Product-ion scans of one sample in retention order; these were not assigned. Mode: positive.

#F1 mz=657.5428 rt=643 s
226.9504:100 456.8413:79 252.8806:56 654.6147:49 142.9432:47 655.0729:47 314.2861:46 425.0122:46 477.2809:44 524.8156:43 652.8441:43 436.0276:43 318.1324:41 184.8869:40 298.3061:40 511.9357:40 357.1425:39 483.3777:38

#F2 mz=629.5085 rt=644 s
226.9522:100 272.6956:93 627.5226:74 626.4757:61 362.9325:50 211.8730:46 216.9281:46 214.1571:45 627.7349:42 599.3952:41 117.0952:40 173.1450:40 599.9166:40 342.3527:39 137.0667:38 313.2660:38 193.1490:37 359.1515:37

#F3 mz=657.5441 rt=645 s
524.8244:100 654.4031:85 655.4684:71 430.9066:62 654.4594:61 556.5200:60 457.8418:59 270.9762:57 253.8777:56 637.7652:55 200.9501:54 399.2526:54 252.8762:52 517.7596:52 576.3770:52 602.8488:52 250.8825:51 531.3955:51

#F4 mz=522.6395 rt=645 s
184.8839:100 520.5782:87 427.9582:84 520.3848:83 241.1931:80 489.3279:70 387.0470:68 455.2100:68 270.3185:62 254.1346:59 318.8708:58 142.9383:57 159.9633:57 320.9529:57 271.1302:55 519.3309:55 312.3205:54 157.0447:53

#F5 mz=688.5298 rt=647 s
686.4916:100 686.4410:60 685.5008:53 685.5306:53 686.5679:53 685.4529:47 226.9545:45 128.1562:45 685.4409:40 626.5586:37 263.1267:35 211.1263:34 630.3798:33 409.2248:32 676.3634:32 411.2370:30 486.3438:30 640.9453:30

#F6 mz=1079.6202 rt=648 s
309.2792:100 226.9545:96 992.4908:96 430.9149:88 1077.7461:79 404.9201:77 1076.7677:76 1076.8473:72 300.8994:71 504.8732:71 630.4695:71 1077.8676:71 142.9407:68 277.1495:65 402.8206:65 543.2665:64 567.8955:64 593.2819:64

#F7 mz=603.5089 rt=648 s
601.4648:100 226.9511:34 263.1492:25 125.0575:23 600.4506:23 105.0697:21 226.2252:21 463.2995:20 214.1556:20 314.0778:20 563.3854:20 572.3351:19 337.1625:19 377.1977:19 599.4478:19 383.1383:18 319.1552:18 200.9529:18

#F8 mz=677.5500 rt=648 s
677.5593:100 640.9578:93 592.2790:81 606.3647:67 156.0737:64 674.5380:64 588.5319:63 643.4413:62 675.5392:62 675.4774:57 107.0473:55 641.9330:55 405.9097:54 466.9731:53 236.9075:51 421.2462:49 559.3539:49 640.4434:49

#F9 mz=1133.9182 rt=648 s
442.8641:100 362.9233:84 430.9190:75 405.2765:69 748.4608:69 1131.7881:65 232.9031:64 354.1720:63 1129.8490:63 678.8911:61 242.9299:60 406.2425:60 874.7709:59 1000.7554:59 489.8915:57 813.5096:57 226.9537:55 455.2441:55

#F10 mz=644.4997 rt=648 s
640.9434:100 641.4516:97 641.9462:60 642.4647:44 642.5432:39 640.4454:37 371.1647:27 468.3286:27 226.9493:22 309.2776:20 167.1801:20 642.9871:19 392.9888:19 441.2993:19 572.4522:19 611.4152:19 642.3527:18 366.1273:18

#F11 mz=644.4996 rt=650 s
641.4457:100 642.4639:55 640.9418:47 641.9484:46 642.9271:43 641.5237:42 226.9506:39 640.4453:38 611.9368:31 614.4301:24 611.4244:23 309.2899:22 624.9512:22 631.3948:22 642.9596:22 292.2778:22 578.4337:22 491.8671:21

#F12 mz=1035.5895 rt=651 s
226.9470:100 362.9277:95 1031.6986:57 309.2759:52 430.9172:51 1031.5490:49 352.8950:46 226.9677:45 974.3398:44 505.1825:40 290.1794:39 280.1400:38 497.1951:37 548.4295:37 433.1573:36 641.2635:36 242.2144:36 284.1067:36

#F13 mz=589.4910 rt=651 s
313.2737:100 388.8510:55 587.4110:55 314.2817:49 335.2575:49 587.4274:48 587.5097:39 425.3161:32 456.8401:32 586.4984:31 569.3815:30 314.1418:28 389.8478:28 573.4846:27 308.1572:26 164.9290:25 184.8936:25 199.0977:25

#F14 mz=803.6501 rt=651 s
226.9518:100 430.9207:94 799.4794:84 800.5927:75 362.9267:72 498.9077:70 336.2684:69 164.9242:68 801.5197:67 801.4603:66 800.0421:65 184.0876:63 361.1003:63 611.2997:61 251.1588:60 631.5726:60 329.8877:58 237.2234:56

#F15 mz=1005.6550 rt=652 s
937.5896:100 938.5921:43 939.5958:38 660.3643:20 430.9135:14 226.9513:14 402.3613:11 941.6010:11 405.2002:11 566.8857:11 451.1813:11 734.8694:11 850.2033:10 937.6789:10 959.5063:10 362.9700:10 522.5928:10 462.7940:10

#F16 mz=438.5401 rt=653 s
436.4171:100 228.0872:96 436.4462:94 242.2879:91 371.1633:91 130.1574:89 303.2125:85 366.2638:83 372.2095:81 436.2253:81 123.1155:80 241.1587:80 304.1280:80 315.0831:76 434.1670:76 159.9681:74 268.3030:70 152.9692:69

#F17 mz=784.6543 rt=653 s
226.9562:100 430.9092:92 780.5518:85 195.0038:73 781.5475:73 205.1918:70 781.4641:67 261.1062:63 320.8704:63 442.8507:63 617.5298:63 593.6638:62 163.1498:61 446.8817:61 263.1197:59 311.8911:59 139.1124:58 438.5064:58

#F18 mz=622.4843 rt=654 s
620.4406:100 620.4030:99 254.3150:65 620.6838:63 195.1254:62 620.9218:62 619.4499:61 216.9224:60 95.0856:57 372.2440:55 455.3088:54 557.3242:54 330.2012:53 489.8642:53 285.1397:52 489.8995:52 598.0207:52 323.1556:51

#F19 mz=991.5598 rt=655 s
90.9900:100 362.9348:89 300.9095:85 427.1967:85 280.1418:78 989.7286:78 879.4315:77 195.0116:75 363.2352:74 632.9196:74 938.2488:74 343.2216:72 493.2485:72 495.5581:72 988.6574:72 665.2358:71 262.1203:69 273.1126:69

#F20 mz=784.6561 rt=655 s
447.9156:100 226.9509:97 781.6003:96 782.5478:91 781.5374:75 737.5038:71 430.9220:70 754.5225:70 257.1410:67 412.7816:65 226.7970:60 754.9797:60 151.1487:59 756.3253:59 551.1951:58 648.4070:58 591.1893:56 135.1165:55

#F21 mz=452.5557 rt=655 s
385.1796:100 184.8845:46 381.3250:44 277.0764:42 122.0955:41 254.2645:40 449.2980:39 450.3066:39 252.8798:35 411.1176:35 261.0215:31

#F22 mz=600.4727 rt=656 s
598.4013:100 226.9525:87 362.9306:70 598.9107:70 571.3477:56 430.9156:55 557.3214:49 598.4944:47 307.7235:47 363.9372:45 542.3730:44 164.9151:43 217.1066:42 281.3523:42 466.2462:42 534.4131:42 596.3873:42 373.2240:41

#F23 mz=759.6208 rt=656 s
142.9382:100 158.9665:98 756.5315:72 430.9145:69 755.6156:62 757.4733:61 756.6308:59 573.3804:57 691.2025:55 453.1868:54 703.7412:52 109.1076:51 757.5372:51 664.3072:49 144.0060:48 106.9504:46 336.0305:46 490.8649:46

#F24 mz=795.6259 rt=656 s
793.5477:100 193.0519:24 592.8184:24 226.9493:23 749.5593:22 497.3074:22 187.1191:21 461.3010:21 792.5508:21 660.8109:20 200.1637:19 247.2098:19 307.2385:19 181.8370:18 321.2521:18 498.2896:18 368.1707:17 420.8804:17

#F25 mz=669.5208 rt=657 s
666.9552:100 666.4604:60 226.9497:40 667.9771:22 242.9266:19 498.9348:19 665.9597:17 667.5359:17 519.3361:17 640.9295:16 666.6274:16 667.4650:16 407.8641:16 362.9235:15 595.3527:15 185.1362:15 376.8347:15 486.2818:14

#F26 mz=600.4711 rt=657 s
362.9300:100 226.9502:85 158.9639:64 598.3916:61 598.6018:57 598.9028:54 598.4500:51 598.4343:43 502.0331:41 546.4355:41 562.3604:39 430.9098:39 558.9116:39 597.6497:39 191.0719:38 490.2083:38 597.5736:37 336.9320:36

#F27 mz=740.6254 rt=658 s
226.9512:100 737.5020:65 738.4982:59 451.2236:51 398.2685:50 472.9647:50 710.3448:50 336.8555:48 736.5445:48 200.9563:47 362.9277:45 702.8549:45 738.5463:45 336.9212:44 572.3567:44 608.5294:43 578.4138:41 698.1203:41

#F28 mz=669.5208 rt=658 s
666.9625:100 226.9514:86 666.4633:72 667.4639:66 666.5546:48 430.9185:41 667.9808:31 665.8264:25 235.1282:24 596.2078:22 173.1555:21 626.3420:20 398.2340:20 560.4606:20 665.6981:20 227.9583:19 529.1776:19 537.4508:19

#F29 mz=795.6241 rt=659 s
793.5571:100 498.3192:41 791.5511:41 329.2445:39 792.4725:39 792.5363:39 539.3157:37 791.5111:37 270.9765:33 321.2471:33 321.8735:33 396.9913:33 226.9500:32 242.9301:32 593.8058:32 469.3026:31 388.8442:30 497.3129:30

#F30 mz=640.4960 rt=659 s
571.3419:100 142.9387:94 164.9196:87 572.3430:76 226.9470:56 636.7109:55 638.2885:45 637.4282:41 341.2013:40 263.1753:36 227.9473:34 464.5256:34 629.9554:34 309.2758:34 638.4336:34 255.2304:33 440.1967:33 637.3364:33

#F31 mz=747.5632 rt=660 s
709.3678:100 744.8268:53 745.5019:45 493.2776:42 469.2753:41 745.8809:40 711.3787:38 174.9409:37 244.0821:36 494.2785:34 710.3819:34 744.5400:34 494.5731:33 226.9551:29 670.4152:28 470.2816:27 123.1181:26 142.9408:26

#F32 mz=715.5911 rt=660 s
713.4343:100 226.9532:90 710.9925:90 158.9658:73 713.5527:73 713.4915:64 330.1512:63 713.7542:61 111.0744:60 547.7906:60 299.1313:58 379.8464:58 612.5320:58 711.4762:58 152.1609:57 362.9209:57 444.8596:56 645.4368:56

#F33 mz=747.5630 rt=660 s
519.2934:100 469.2808:72 744.8188:53 709.3797:48 285.2433:41 493.2782:38 470.2926:36 745.8341:36 695.0065:30 746.0295:29 226.9531:28 745.5182:28 487.5162:28 729.5285:26 212.2029:25 237.1434:25 431.6919:24 225.1491:24

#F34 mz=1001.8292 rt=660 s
226.9505:100 999.7220:92 937.5877:86 997.6946:83 430.9150:56 455.3376:52 145.0971:50 232.9084:49 387.0980:48 919.8120:48 454.9724:44 498.9176:44 574.3297:43 937.6953:43 265.9716:42 596.7768:42 665.5189:41 864.7673:41

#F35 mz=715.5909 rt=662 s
713.5141:100 713.6458:54 539.0700:43 296.1824:40 259.1075:39 711.4916:39 712.4543:39 358.3072:37 711.9959:37 234.9911:36 694.8126:35 650.6596:35 200.9446:33 446.8883:33 499.3890:33 568.5029:33 162.9114:32 569.3098:32

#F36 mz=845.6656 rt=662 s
843.6093:100 226.9567:58 164.9147:50 708.3210:50 293.1969:43 494.5670:41 591.3499:38 707.3084:37 842.6957:35 844.0925:34 224.1947:34 227.9616:33 325.1699:33 802.2492:32 232.9111:29 531.3592:29 419.2394:28 515.9008:28

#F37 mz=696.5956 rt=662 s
693.4993:100 311.2901:83 415.1141:57 694.4232:54 132.0807:53 600.4138:52 275.2118:51 406.2227:50 569.4665:50 362.9248:48 667.4434:48 692.5771:48 226.9468:47 295.9530:47 562.5972:46 653.3576:46 278.1543:45 476.4683:45

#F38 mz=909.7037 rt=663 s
226.9499:100 906.6661:42 362.9275:36 907.6506:26 770.8603:26 430.9089:25 494.5514:25 498.8969:23 363.9390:22 634.8746:22 707.3194:22 905.6389:22 847.5375:22 431.9188:21 443.2615:20 857.3020:20 566.8859:20 685.9859:20

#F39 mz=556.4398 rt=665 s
497.2759:100 498.2812:73 554.3754:21 553.8875:18 499.2830:15 240.2385:10 553.3754:10 518.8547:10 520.3289:9 226.9532:9 404.7789:9 205.1118:8 554.8776:8 142.9498:8 175.0298:8 291.2809:8 479.4337:8 255.2423:8

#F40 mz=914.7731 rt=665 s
910.6334:100 911.6384:95 164.9209:80 522.6008:63 235.1490:54 226.9520:51 912.6093:49 351.1107:44 571.3294:44 379.1631:43 848.5309:39 913.2371:37 800.1064:36 200.9496:36 634.8724:36 372.1641:35 439.1513:35 629.1246:34

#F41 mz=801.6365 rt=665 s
226.9504:100 498.8973:70 799.5539:43 98.1188:37 184.9383:35 322.2296:34 261.1607:33 479.3465:33 767.9921:33 275.0756:32 523.5930:32 414.7666:31 517.3148:31 386.2948:30 441.2397:30 574.4282:30 206.0162:30 523.2111:30

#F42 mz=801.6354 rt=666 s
734.5979:100 338.2654:61 799.0248:55 394.2567:51 735.6027:51 362.9261:49 798.0458:49 498.8968:49 667.8146:49 631.5665:46 226.9525:45 736.5999:42 799.7361:37 796.7509:36 799.5195:34 307.1094:32 158.9616:31 797.5939:31

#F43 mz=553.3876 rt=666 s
497.2777:100 553.3797:29 498.2807:24 551.6248:12 499.2858:12 551.3372:9 262.2508:8 441.2135:8 263.2619:6 142.9415:5 155.0733:5 483.3637:5 550.4155:5 550.6196:5 298.2712:5 506.3089:5 551.4379:5 216.9482:5

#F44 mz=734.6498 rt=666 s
338.2670:100 430.9156:38 731.5729:38 339.2703:35 592.4494:34 732.9993:32 732.4956:29 226.9526:25 716.5733:21 534.4185:19 408.2746:19 422.2878:18 732.6913:18 574.4863:17 362.9202:17 732.5455:17 520.3987:16 453.3265:15

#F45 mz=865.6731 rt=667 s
793.5391:100 794.5444:78 660.8010:70 862.6387:56 424.9212:55 590.1349:52 430.9178:49 338.2628:48 833.5173:48 861.6575:48 125.9401:47 801.5548:46 770.9077:45 393.1896:43 500.0999:43 566.8842:43 760.3253:43 531.2437:42

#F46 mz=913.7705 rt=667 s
911.6686:100 909.6387:80 226.9507:61 774.5242:54 773.5258:44 707.3199:42 570.6063:42 910.6390:41 911.5768:39 497.2431:37 321.0669:35 650.4459:35 754.3789:34 613.4447:33 164.9213:32 301.1652:32 372.8169:32 870.0276:32

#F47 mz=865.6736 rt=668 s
734.5808:100 226.9498:56 352.9073:54 320.8597:53 430.9107:51 863.6105:45 387.1370:41 793.5444:39 735.6067:38 497.8246:37 318.1321:36 669.4534:34 437.3245:33 321.1561:32 863.6873:32 489.3234:31 566.8820:30 862.6432:29

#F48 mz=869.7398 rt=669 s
866.6053:100 865.5961:56 362.9303:35 867.6033:33 158.9621:22 866.6810:20 226.9526:18 430.9188:17 498.8959:14 457.7949:13 567.9065:13 634.8762:12 734.5846:12 259.2130:11 324.9651:11 467.1751:11 707.3253:11 447.3055:11

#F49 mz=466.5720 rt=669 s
226.9492:100 463.2753:99 384.1008:76 146.1127:75 260.0851:75 261.0584:74 463.7621:72 172.1098:71 224.2482:71 269.9617:69 271.3071:66 76.9911:63 185.8735:63 359.2191:63 214.2516:62 463.3036:60 463.5121:59 243.2960:57

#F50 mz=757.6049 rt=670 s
657.4631:100 302.1536:92 466.3066:88 654.4001:88 251.1236:87 559.4012:87 754.5733:87 209.1157:85 143.1096:83 535.3338:83 655.5715:82 475.1561:80 479.2343:80 755.0021:80 490.9049:77 229.0834:75 357.1515:75 689.9426:75

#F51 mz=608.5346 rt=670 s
164.9203:100 606.4733:67 472.8955:57 571.3444:50 606.5466:49 355.2512:48 348.7589:46 605.4337:41 105.0738:40 243.1594:34 520.6432:33 606.8738:33 226.9527:31 383.2791:30 212.9255:29 369.1490:28 423.2127:28 463.2693:28

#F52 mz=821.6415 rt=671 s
226.9511:100 819.5344:60 515.8732:59 819.5767:56 498.8906:44 280.2021:40 243.9420:40 551.3636:40 818.7025:39 185.0388:38 200.8626:38 818.6054:38 250.1911:36 522.5975:36 687.3682:36 798.0270:36 377.2445:35 646.7920:35

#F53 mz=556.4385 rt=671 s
553.3773:100 553.8842:38 497.2783:33 283.3188:25 420.8805:24 217.0832:23 226.2222:21 522.8113:21 171.1244:21 472.2250:20 263.1330:19 499.2863:19 283.2716:18 368.2778:18 360.6687:18 554.6118:18 232.1202:17 319.1871:17

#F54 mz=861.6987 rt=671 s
226.9511:100 320.8557:67 859.5690:64 859.5306:55 309.2764:52 252.8721:45 842.5080:45 795.5466:43 592.8163:38 859.6098:38 200.1706:37 697.5948:36 683.2946:35 492.4403:34 316.1866:33 821.4232:33 804.8263:32 364.9212:32

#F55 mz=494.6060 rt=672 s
226.9504:100 270.3121:75 158.9649:44 430.9063:32 471.7985:31 406.3184:29 492.4490:28 96.9575:27 243.2840:26 375.3954:26 389.2696:26 182.0545:23 242.2870:23 411.3437:23 174.9459:23 492.5461:23 215.0795:21 205.1606:21

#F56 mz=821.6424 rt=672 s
226.9489:100 819.6050:53 398.3716:46 818.6088:46 566.8807:41 576.5057:41 221.1864:41 259.0239:41 336.9211:41 488.8963:39 319.2331:38 757.5627:38 242.9173:38 164.9238:37 524.3227:35 720.4677:35 279.1837:34 443.2349:34

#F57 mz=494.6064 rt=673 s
226.9522:100 158.9607:24 270.3143:22 455.3163:18 491.3050:17 453.9714:15 435.3420:14 471.7959:12 342.3599:11 214.1032:11 271.3269:11 453.3314:11 156.9850:11 423.3440:10 243.2811:10 477.5155:10 269.0015:10 410.1866:10

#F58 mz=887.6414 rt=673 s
631.3211:100 226.9518:72 885.7602:59 659.3602:54 885.6430:51 884.7878:45 191.0969:44 631.0844:41 430.8878:39 588.2665:39 697.3167:39 344.0999:37 440.5014:36 302.2991:35 408.8497:35 567.3641:35 726.5281:34 817.4648:34

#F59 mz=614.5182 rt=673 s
611.4219:100 612.4119:96 572.3436:90 577.8448:80 612.5906:80 611.4971:78 571.3328:75 582.9119:69 610.5158:69 598.3918:66 158.9688:65 273.2643:65 479.3043:62 301.1688:61 569.4473:61 342.0249:60 478.8644:60 573.4621:58

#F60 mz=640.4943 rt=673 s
571.3480:100 313.1776:99 622.4015:92 577.4479:91 481.2231:86 611.4098:85 618.5898:85 638.9721:83 352.8102:77 363.1826:74 638.2128:74 371.1611:73 177.0844:71 441.2367:71 607.3769:70 590.0536:68 311.2946:67 326.3154:67

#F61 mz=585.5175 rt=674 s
583.4092:100 582.4700:75 582.3937:73 582.9025:64 254.2517:63 158.9630:60 582.6073:60 583.5184:57 226.2128:54 449.1931:51 291.1968:50 583.3650:49 144.9355:47 311.9339:45 446.8892:45 232.1810:44 274.1794:43 334.1658:43

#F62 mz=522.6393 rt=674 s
520.5910:100 270.3165:57 489.2933:55 520.4301:55 184.8861:49 504.4939:48 332.8507:47 421.3283:45 144.9870:44 252.8754:44 487.2839:44 320.8675:43 421.8636:43 402.0507:42 402.4658:42 518.4534:41 200.0769:39 262.2465:39

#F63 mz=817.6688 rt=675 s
309.2787:100 814.6331:46 503.3918:43 226.9506:43 184.0701:41 813.5974:37 815.5679:36 815.6403:32 644.4571:26 110.1287:25 131.0788:25 748.6052:24 621.4245:24 786.5392:24 142.9385:23 211.0947:23 319.2267:23 214.1413:22

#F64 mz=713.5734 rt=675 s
710.4854:100 226.9547:79 710.9864:62 713.5776:60 709.5389:41 135.1029:40 618.7488:39 711.5448:38 711.5928:36 711.5004:35 410.8482:34 662.1153:34 177.1084:31 158.9735:30 709.4606:30 453.3106:30 530.8689:30 173.1322:29

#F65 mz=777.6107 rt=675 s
774.8760:100 775.8835:87 775.5392:71 226.9541:51 775.6158:38 773.5278:37 774.5247:35 175.0726:34 495.5813:34 158.9659:33 407.2182:33 438.5078:32 456.2939:31 340.2942:31 195.0036:30 541.8460:30 714.5579:30 343.0159:30

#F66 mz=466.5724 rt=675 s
463.2966:100 464.5226:56 395.1382:41 399.6563:39 463.3809:37 181.0521:37 464.3094:37 270.3117:36 109.1036:35 243.2839:35 434.7655:35 424.1104:33 185.8928:33 243.2498:33 465.0406:31 298.3406:30 463.7585:28 226.9583:28

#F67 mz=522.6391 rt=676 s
520.4340:100 270.2406:49 298.2767:35 520.5828:30 271.2420:19 320.8568:19 184.8885:18 298.3268:16 510.5328:14 495.8692:14 519.3394:14 245.9011:12 264.1979:12 380.2231:12 520.3708:12 455.6862:12 144.0898:12 226.9503:12

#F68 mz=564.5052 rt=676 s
430.9133:100 158.9631:91 362.9240:85 226.9524:81 294.9429:31 562.5858:29 311.2773:29 363.9318:26 520.6031:26 530.7817:26 431.9254:25 469.3728:25 195.0814:24 562.8766:24 489.9009:21 379.2653:21 255.2814:21 410.4006:21

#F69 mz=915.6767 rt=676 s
913.5841:100 913.6951:79 469.3664:54 471.3764:26 913.8099:21 158.9648:20 783.4241:18 467.3994:17 607.2548:17 470.3693:14 712.3096:14 226.9564:13 781.8932:13 362.9364:12 801.6017:12 306.0996:12 331.3131:12 494.5649:12

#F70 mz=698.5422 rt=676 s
696.5369:100 226.9502:44 566.8926:40 695.5849:24 430.9113:23 669.4746:21 695.4836:15 362.9254:14 634.4143:13 670.0034:12 663.8825:12 236.9139:11 665.4579:11 442.3287:11 665.9662:11 679.4727:11 696.6331:10 696.4833:10

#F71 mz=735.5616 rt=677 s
467.2562:100 509.3059:97 226.9506:94 430.9240:79 158.9643:76 732.8148:71 494.5679:57 679.7899:55 733.8324:55 733.5253:54 510.3156:50 498.8970:49 545.8790:49 571.3397:46 734.0477:46 614.3912:46 325.2653:44 437.4877:44

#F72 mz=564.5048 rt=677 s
226.9501:100 158.9653:92 362.9227:79 430.9183:72 561.4425:28 562.8561:27 561.3900:26 532.8839:25 562.4819:25 540.6612:22 562.3759:21 562.8754:20 309.1327:19 298.3442:19 256.2585:18 474.7157:18 330.8463:18 526.3354:18

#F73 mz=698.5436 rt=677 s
696.5391:100 226.9541:76 695.5030:36 566.8871:34 430.9117:28 498.9015:27 696.4312:25 362.9277:18 695.6223:16 171.0779:14 431.9366:13 666.4485:13 694.4832:13 399.0004:13 530.0259:12 311.2997:12 650.2545:12 505.2856:12

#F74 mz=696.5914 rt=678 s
694.4645:100 173.1559:79 694.6028:75 421.2714:72 327.1756:71 693.4709:71 243.1662:69 488.8932:69 673.4437:69 437.2672:68 658.9807:68 259.1367:67 439.4753:67 643.6192:65 78.0002:63 164.0438:63 207.0924:63 626.3056:63

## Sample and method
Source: Cyanobacteria
Acquired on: maXis
Preparation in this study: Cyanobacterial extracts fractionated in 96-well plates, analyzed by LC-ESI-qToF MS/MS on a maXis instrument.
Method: LC-ESI-qToF MS/MS, maXis
Data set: Cyanobacteria
